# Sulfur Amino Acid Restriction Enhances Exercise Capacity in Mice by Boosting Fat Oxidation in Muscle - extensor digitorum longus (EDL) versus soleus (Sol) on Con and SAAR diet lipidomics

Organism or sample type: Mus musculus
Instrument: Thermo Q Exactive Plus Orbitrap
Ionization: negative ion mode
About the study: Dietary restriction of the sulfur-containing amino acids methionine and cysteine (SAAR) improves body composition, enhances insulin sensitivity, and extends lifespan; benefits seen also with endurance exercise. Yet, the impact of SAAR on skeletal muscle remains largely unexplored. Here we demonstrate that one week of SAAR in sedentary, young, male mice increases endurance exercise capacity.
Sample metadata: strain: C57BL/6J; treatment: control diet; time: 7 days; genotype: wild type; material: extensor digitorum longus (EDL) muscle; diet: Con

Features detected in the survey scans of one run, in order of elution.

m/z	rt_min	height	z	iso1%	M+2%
979.579	9.88	1.7e5	-	-	-
489.097	9.88	1.6e5	-	-	-
281.176	9.88	1.5e5	-	-	-
407.220	9.88	1.5e5	-	-	-
374.176	9.88	1.4e5	-	-	-
529.317	9.88	1.3e5	-	-	-
313.047	9.90	8.1e5	-	-	-
350.176	9.90	5.1e5	1	24	-
351.291	9.90	2.3e5	-	-	-
387.291	9.90	2.0e5	-	-	-
355.285	9.90	1.9e5	-	-	-
661.424	9.90	1.4e5	-	-	-
453.179	9.90	1.4e5	-	-	-
600.448	9.90	1.2e5	-	-	-
845.471	9.90	1.2e5	-	-	-
523.473	9.90	1.2e5	-	-	-
810.493	9.92	3.6e5	1	53	-
255.197	9.92	1.5e5	-	-	-
720.431	9.92	1.5e5	-	-	-
283.207	9.92	1.3e5	-	-	-
625.505	9.92	1.3e5	-	-	-
722.273	9.92	1.3e5	-	-	-
441.212	9.92	1.2e5	-	-	-
409.369	9.95	1.0e6	1	32	-
439.380	9.95	4.7e5	1	36	-
491.411	9.95	3.2e5	1	32	-
314.394	9.95	3.1e5	-	-	-
848.567	9.95	2.3e5	-	-	-
363.291	9.95	1.8e5	-	-	-
961.629	9.95	1.8e5	-	-	-
301.047	9.97	1.0e6	-	-	-
993.860	9.97	8.7e5	1	82	27
386.195	9.97	4.5e5	-	-	-
864.561	9.97	4.4e5	1	45	-
479.411	9.97	4.2e5	-	-	-
302.386	9.97	3.2e5	-	-	-
255.822	9.97	2.1e5	-	-	-
786.639	9.97	1.8e5	-	-	-
725.642	9.99	5.4e5	1	59	-
359.177	9.99	3.9e5	1	26	34
530.197	9.99	3.6e5	1	34	-
793.629	9.99	3.0e5	1	65	-
819.650	9.99	2.6e5	1	65	-
257.819	9.99	2.2e5	-	-	-
437.192	9.99	1.9e5	-	-	-
485.348	9.99	1.7e5	-	-	-
393.337	10.02	6.7e5	1	29	-
389.306	10.02	1.9e5	-	-	-
427.166	10.02	1.8e5	-	-	-
812.506	10.02	1.4e5	-	-	-
993.556	10.02	1.4e5	1	70	-
449.327	10.02	1.3e5	-	-	-
683.595	10.04	5.1e5	1	48	-
385.169	10.04	2.3e5	-	-	-
811.587	10.04	2.3e5	1	59	-
381.263	10.04	1.5e5	-	-	-
699.600	10.06	7.9e5	1	48	17
686.570	10.06	3.9e5	1	41	-
497.421	10.06	2.8e5	1	46	-
912.560	10.06	2.6e5	1	55	-
760.275	10.06	2.2e5	1	39	-
999.870	10.06	2.0e5	-	-	-
707.428	10.06	2.0e5	1	67	-
679.633	10.06	1.9e5	-	-	-
369.205	10.06	1.7e5	-	-	-
834.603	10.06	1.6e5	-	-	-
482.430	10.06	1.6e5	-	-	-
577.424	10.06	1.5e5	-	-	-
925.798	10.06	1.4e5	-	-	-
512.440	10.06	1.3e5	-	-	-
782.589	10.06	1.2e5	-	-	-
841.627	10.09	9.9e5	1	42	14
397.205	10.09	5.5e5	1	28	-
953.829	10.09	5.4e5	1	56	34
659.550	10.09	5.1e5	1	42	31
425.400	10.09	5.0e5	1	41	-
831.556	10.09	4.7e5	1	56	23
758.957	10.09	4.1e5	1	53	-
439.252	10.09	3.9e5	-	-	-
404.296	10.09	3.5e5	-	-	-
857.594	10.09	3.4e5	1	48	-
481.299	10.09	2.7e5	1	23	-
335.221	10.09	2.7e5	-	-	-
997.765	10.09	2.7e5	1	57	-
734.944	10.09	2.7e5	1	50	42
239.121	10.09	2.3e5	-	-	-
803.617	10.09	2.0e5	-	-	-
302.392	10.09	1.9e5	-	-	-
595.494	10.09	1.7e5	-	-	-
776.623	10.09	1.5e5	-	-	-
527.431	10.09	1.4e5	-	-	-
337.194	10.09	1.4e5	-	-	-
451.343	10.09	1.3e5	-	-	-
949.630	10.09	1.3e5	-	-	-
441.179	10.09	1.2e5	-	-	-
813.597	10.11	8.5e5	1	73	16
965.760	10.11	5.9e5	1	62	-
465.224	10.11	5.4e5	1	28	-
555.443	10.11	3.8e5	-	-	-
789.637	10.11	2.9e5	1	65	-
761.927	10.11	2.8e5	1	52	-
760.313	10.11	2.6e5	1	48	-
451.379	10.11	2.4e5	-	-	-
547.226	10.11	1.9e5	-	-	-
543.442	10.11	1.8e5	-	-	-
763.292	10.11	1.8e5	1	62	-
736.234	10.11	1.7e5	1	49	-
471.348	10.11	1.7e5	-	-	-
467.375	10.11	1.7e5	-	-	-
379.230	10.11	1.6e5	-	-	-
823.623	10.11	1.4e5	-	-	-
462.059	10.11	1.3e5	-	-	-
795.587	10.11	1.3e5	-	-	-
817.541	10.11	1.2e5	-	-	-
993.789	10.11	1.2e5	1	41	-
779.589	10.13	6.0e5	1	57	39
941.829	10.13	4.5e5	1	72	22
495.442	10.13	4.3e5	1	36	-
806.607	10.13	4.2e5	1	43	-
367.322	10.13	3.2e5	-	-	-
525.453	10.13	2.5e5	1	42	-
521.457	10.13	2.4e5	1	31	-
829.632	10.13	2.2e5	-	-	-
377.306	10.13	1.5e5	-	-	-
736.202	10.13	1.4e5	-	-	-
610.409	10.15	1.1e6	1	32	9
537.452	10.15	2.8e5	1	52	-
282.244	10.15	2.5e5	-	-	-
375.290	10.15	2.3e5	-	-	-
484.084	10.15	1.5e5	-	-	-
860.447	10.15	1.3e5	-	-	-
597.474	10.15	1.3e5	-	-	-
821.425	10.15	1.2e5	-	-	-
291.233	10.18	2.6e5	-	-	-
270.252	10.18	2.6e5	-	-	-
319.228	10.18	2.5e5	-	-	-
708.013	10.18	2.4e5	-	-	-
425.218	10.18	2.3e5	-	-	-
709.011	10.18	2.2e5	-	-	-
831.491	10.18	2.1e5	1	60	-
405.300	10.18	2.0e5	-	-	-
763.255	10.18	1.7e5	-	-	-
369.301	10.18	1.5e5	-	-	-
785.448	10.18	1.4e5	1	61	-
411.218	10.18	1.2e5	-	-	-
416.022	10.18	1.2e5	-	-	-
281.249	10.20	1.1e6	1	23	-
242.176	10.20	7.1e5	1	12	-
499.364	10.20	3.9e5	1	39	-
505.426	10.20	1.7e5	-	-	-
421.369	10.22	6.4e5	-	-	-
441.395	10.22	1.7e5	-	-	-
888.561	10.22	1.3e5	-	-	-
641.427	10.25	1.6e5	-	-	-
711.448	10.27	1.5e5	1	53	-
846.551	10.29	3.0e5	1	51	-
422.372	10.29	1.8e5	-	-	-
475.378	10.29	1.3e5	-	-	-
459.362	10.32	5.7e5	1	33	30
505.388	10.32	2.4e5	1	33	-
335.179	10.32	1.9e5	-	-	-
486.380	10.32	1.7e5	-	-	-
713.584	10.32	1.3e5	1	39	-
323.221	10.34	7.1e5	1	19	-
904.556	10.34	3.5e5	1	58	26
956.587	10.34	1.9e5	1	56	34
894.551	10.34	1.9e5	1	55	-
362.284	10.34	1.8e5	-	-	-
757.611	10.36	3.8e5	1	49	-
760.589	10.36	3.3e5	1	60	-
733.567	10.36	2.5e5	1	51	-
293.249	10.36	1.6e5	-	-	-
435.384	10.36	1.3e5	-	-	-
493.427	10.39	9.5e5	1	34	-
497.291	10.39	4.8e5	1	40	-
822.552	10.39	2.3e5	1	48	-
556.423	10.39	2.1e5	1	27	-
655.444	10.39	2.1e5	1	47	-
439.416	10.41	2.8e5	1	32	-
409.236	10.43	6.3e5	1	27	-
283.243	10.43	3.8e5	1	21	-
368.316	10.43	1.3e5	-	-	-
461.348	10.46	4.9e5	1	27	-
975.548	10.46	4.1e5	1	72	-
963.584	10.46	1.9e5	1	67	-
337.194	10.46	1.9e5	-	-	-
341.306	10.46	1.7e5	-	-	-
979.845	10.46	1.7e5	1	67	-
361.236	10.48	8.5e5	1	20	-
349.158	10.48	7.2e5	1	20	-
555.325	10.48	2.5e5	1	32	-
872.567	10.48	1.7e5	1	59	-
433.332	10.48	1.7e5	-	-	-
367.285	10.48	1.6e5	-	-	-
205.160	10.48	1.5e5	-	-	-
732.295	10.51	4.3e5	1	31	-
355.322	10.51	2.2e5	-	-	-
583.474	10.51	1.5e5	-	-	-
584.454	10.51	1.5e5	-	-	-
854.520	10.53	7.8e5	1	52	-
295.264	10.53	5.8e5	1	19	-
482.068	10.53	3.3e5	1	31	68
339.233	10.53	1.6e5	-	-	-
279.378	10.53	1.5e5	-	-	-
365.306	10.53	1.2e5	-	-	-
242.176	10.55	1.2e6	1	14	-
661.470	10.55	6.9e5	1	53	-
709.469	10.55	2.2e5	1	60	-
836.509	10.55	1.8e5	-	-	-
315.233	10.58	1.2e6	1	22	-
427.234	10.58	1.0e6	1	27	-
467.411	10.58	5.6e5	1	29	-
770.663	10.58	2.1e5	1	51	-
767.688	10.58	2.0e5	1	55	-
380.991	10.58	1.4e5	-	-	-
651.486	10.58	1.3e5	-	-	-
743.475	10.58	1.3e5	1	64	-
697.469	10.58	1.2e5	-	-	-
861.502	10.60	5.9e5	1	60	17
581.479	10.60	4.6e5	1	41	-
669.459	10.60	4.0e5	1	58	-
637.470	10.60	2.2e5	1	48	-
471.260	10.60	1.7e5	-	-	-
415.322	10.60	1.6e5	-	-	-
444.225	10.60	1.4e5	-	-	-
755.475	10.62	1.0e6	1	52	14
341.270	10.62	1.0e6	1	22	-
220.147	10.62	6.9e5	1	14	-
670.409	10.62	2.0e5	-	-	-
383.354	10.62	1.5e5	-	-	-
790.632	10.65	1.2e6	1	48	14
791.451	10.65	1.0e6	1	48	37
818.469	10.65	7.2e5	1	55	16
551.468	10.65	4.0e5	1	41	-
507.442	10.65	2.0e5	1	42	-
869.468	10.65	1.5e5	-	-	-
787.658	10.67	1.2e6	1	53	14
665.501	10.67	2.6e5	1	60	-
766.614	10.67	2.0e5	-	-	-
920.566	10.67	1.3e5	-	-	-
643.438	10.67	1.3e5	-	-	-
887.619	10.67	1.3e5	1	69	-
614.465	10.67	1.3e5	-	-	-
794.497	10.67	1.2e5	-	-	-
750.305	10.69	1.1e6	1	29	7
523.473	10.69	4.6e5	1	44	-
949.605	10.69	3.0e5	1	57	25
341.248	10.69	2.0e5	-	-	-
425.364	10.69	1.4e5	-	-	-
579.499	10.69	1.2e5	-	-	-
699.190	10.72	7.6e5	1	43	64
753.280	10.72	4.7e5	1	36	-
553.484	10.72	3.9e5	1	38	-
549.242	10.72	1.8e5	-	-	-
651.521	10.72	1.2e5	-	-	-
399.221	10.74	7.2e5	1	27	19
467.239	10.74	5.9e5	1	32	-
441.267	10.74	3.8e5	1	30	-
994.523	10.74	3.2e5	1	56	-
999.560	10.74	3.1e5	-	-	-
416.317	10.74	2.3e5	-	-	-
365.268	10.74	2.3e5	-	-	-
687.412	10.74	2.0e5	-	-	-
439.379	10.74	1.9e5	-	-	-
502.297	10.74	1.7e5	-	-	-
391.322	10.74	1.4e5	-	-	-
443.228	10.74	1.3e5	-	-	-
664.965	10.74	1.3e5	-	-	-
607.474	10.76	9.1e5	1	45	23
519.312	10.76	6.8e5	1	40	-
361.192	10.76	6.0e5	1	24	-
711.459	10.76	4.1e5	1	51	-
388.211	10.76	3.6e5	1	31	-
955.678	10.76	3.1e5	1	56	-
587.505	10.76	2.9e5	1	42	-
483.315	10.76	2.9e5	-	-	-
532.213	10.76	2.8e5	1	33	-
304.066	10.76	2.8e5	-	-	-
978.527	10.76	2.2e5	-	-	-
475.234	10.76	1.9e5	-	-	-
481.113	10.76	1.7e5	-	-	-
586.469	10.76	1.7e5	-	-	-
511.400	10.76	1.7e5	-	-	-
737.285	10.76	1.6e5	-	-	-
543.333	10.76	1.4e5	-	-	-
633.490	10.76	1.4e5	-	-	-
371.221	10.76	1.3e5	-	-	-
661.542	10.79	1.0e6	1	44	-
984.880	10.79	3.0e5	1	43	-
468.089	10.79	2.0e5	-	-	-
443.195	10.79	1.9e5	-	-	-
976.512	10.79	1.5e5	-	-	-
565.484	10.79	1.2e5	-	-	-
325.275	10.81	5.0e5	-	-	-
464.074	10.81	3.7e5	-	-	-
415.216	10.81	3.3e5	-	-	-
778.504	10.81	2.1e5	-	-	-
859.677	10.83	2.7e5	-	-	-
555.322	10.83	2.3e5	-	-	-
307.264	10.83	2.0e5	-	-	-
728.258	10.83	2.0e5	-	-	-
663.458	10.86	9.2e5	1	36	-
613.541	10.86	9.0e5	1	55	-
732.294	10.86	5.7e5	1	37	-
930.528	10.86	4.3e5	1	32	-
726.261	10.86	4.1e5	-	-	-
719.586	10.86	3.4e5	-	-	-
414.079	10.86	3.3e5	-	-	-
516.311	10.86	2.9e5	-	-	-
710.266	10.86	2.5e5	-	-	-
219.855	10.86	2.4e5	-	-	-
960.556	10.86	2.2e5	-	-	-
977.563	10.86	2.2e5	-	-	-
671.416	10.86	2.1e5	-	-	-
565.521	10.86	1.2e5	-	-	-
734.310	10.88	8.1e5	-	-	-
309.174	10.88	7.3e5	-	-	-
221.889	10.88	7.0e5	-	-	-
430.113	10.88	6.8e5	-	-	-
431.113	10.88	6.8e5	-	-	-
472.298	10.88	6.5e5	-	-	-
353.210	10.88	5.0e5	-	-	-
991.578	10.88	4.8e5	1	75	-
427.115	10.88	4.8e5	-	-	-
946.525	10.88	4.5e5	-	-	-
983.876	10.88	4.5e5	-	-	-
521.457	10.88	4.1e5	1	39	-
429.112	10.88	3.8e5	-	-	-
254.845	10.88	3.6e5	-	-	-
978.568	10.88	3.4e5	-	-	-
484.214	10.88	3.3e5	-	-	-
432.114	10.88	3.3e5	-	-	-
361.237	10.88	3.1e5	-	-	-
745.461	10.88	3.0e5	-	-	-
818.499	10.88	2.9e5	-	-	-
411.348	10.88	2.7e5	-	-	-
478.253	10.88	1.5e5	-	-	-
309.101	10.88	1.5e5	-	-	-
545.349	10.88	1.3e5	-	-	-
223.885	10.88	1.2e5	-	-	-
293.176	10.90	1.1e6	1	25	-
935.876	10.90	1.0e6	1	87	27
388.285	10.90	9.5e5	1	17	-
355.158	10.90	9.0e5	-	-	-
685.396	10.90	7.0e5	1	52	-
762.634	10.90	4.8e5	-	-	-
255.624	10.90	4.6e5	-	-	-
893.680	10.90	4.5e5	1	49	-
473.283	10.90	4.1e5	-	-	-
961.567	10.90	4.0e5	-	-	-
485.312	10.90	3.9e5	-	-	-
221.852	10.90	3.6e5	-	-	-
279.163	10.90	3.6e5	-	-	-
997.765	10.90	3.3e5	1	33	-
775.620	10.90	3.2e5	-	-	-
631.423	10.90	3.0e5	-	-	-
353.200	10.90	2.8e5	-	-	-
941.683	10.90	2.7e5	-	-	-
255.885	10.90	2.4e5	-	-	-
399.312	10.90	1.6e5	-	-	-
461.267	10.90	1.3e5	-	-	-
442.153	10.90	1.3e5	-	-	-
420.068	10.92	1.0e6	1	26	-
697.462	10.92	7.9e5	-	-	-
433.113	10.92	7.1e5	-	-	-
219.891	10.92	5.8e5	-	-	-
501.242	10.92	5.5e5	1	16	-
811.676	10.92	5.0e5	1	71	-
381.338	10.92	4.9e5	-	-	-
440.155	10.92	3.6e5	-	-	-
965.760	10.92	3.4e5	-	-	-
733.566	10.92	3.2e5	-	-	-
719.617	10.92	2.9e5	-	-	-
315.254	10.92	2.8e5	-	-	-
409.311	10.92	2.8e5	-	-	-
254.584	10.92	1.5e5	-	-	-
245.103	10.92	1.4e5	-	-	-
981.550	10.95	5.6e5	1	84	-
573.489	10.95	4.1e5	1	16	-
481.426	10.95	3.4e5	-	-	-
435.115	10.95	3.1e5	-	-	-
309.280	10.95	2.6e5	-	-	-
928.513	10.95	2.3e5	-	-	-
487.393	10.95	1.4e5	-	-	-
451.416	10.97	7.9e5	1	38	-
256.109	10.97	4.6e5	-	-	-
313.192	10.97	3.3e5	-	-	-
351.221	10.97	2.7e5	-	-	-
735.313	10.97	2.3e5	-	-	-
667.552	10.97	2.2e5	-	-	-
984.562	10.97	2.0e5	-	-	-
300.205	10.97	1.9e5	-	-	-
395.195	10.97	1.8e5	-	-	-
780.592	10.97	1.7e5	-	-	-
637.542	10.97	1.3e5	-	-	-
850.578	10.99	8.3e5	1	40	-
751.576	10.99	2.3e5	-	-	-
872.523	10.99	1.7e5	-	-	-
778.595	10.99	1.6e5	-	-	-
737.285	10.99	1.6e5	-	-	-
